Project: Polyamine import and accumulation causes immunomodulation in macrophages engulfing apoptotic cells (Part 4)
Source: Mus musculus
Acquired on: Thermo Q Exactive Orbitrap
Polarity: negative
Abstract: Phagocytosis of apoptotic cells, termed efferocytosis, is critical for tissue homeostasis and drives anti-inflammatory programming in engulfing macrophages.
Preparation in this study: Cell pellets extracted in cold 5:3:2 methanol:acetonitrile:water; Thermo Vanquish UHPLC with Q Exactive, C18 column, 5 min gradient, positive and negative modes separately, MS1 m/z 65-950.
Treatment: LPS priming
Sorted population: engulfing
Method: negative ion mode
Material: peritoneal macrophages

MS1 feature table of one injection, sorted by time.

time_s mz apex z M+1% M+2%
132 199.062 6.2e3 - - -
132 192.015 5.9e3 - - -
132 98.006 5.7e3 - - -
132 197.082 5.1e3 - - -
132 122.030 5.1e3 - - -
132 108.046 4.6e3 - - -
132 139.033 4.6e3 - - -
133 107.011 9.2e4 - - -
133 67.000 5.3e3 - - -
133 120.023 4.8e3 - - -
133 194.097 1.1e4 - - -
133 81.003 9.9e3 - - -
133 343.170 9.6e3 - - -
133 193.036 5.0e3 - - -
133 176.020 5.8e3 - - -
134 233.154 2.5e4 - - -
134 98.011 8.9e4 - - -
134 101.982 4.2e4 - - -
134 185.154 2.2e4 - - -
134 78.917 7.8e3 - - -
134 251.105 5.4e3 - - -
135 190.036 1.4e4 - - -
135 455.267 6.8e3 - - -
135 241.120 6.2e3 - - -
135 177.985 1.4e4 - - -
135 80.915 8.5e3 - - -
135 155.045 6.1e3 - - -
136 92.010 4.0e4 - - -
136 165.985 2.5e4 - - -
136 248.973 1.4e4 - - -
136 114.042 7.8e3 - - -
136 165.004 1.5e4 - - -
136 132.006 1.2e4 - - -
137 116.923 2.3e4 - - -
137 85.998 1.3e4 - - -
137 80.013 6.0e3 - - -
137 205.159 5.1e4 - - -
137 123.006 2.4e4 - - -
137 444.244 1.7e4 - - -
137 114.006 1.5e4 - - -
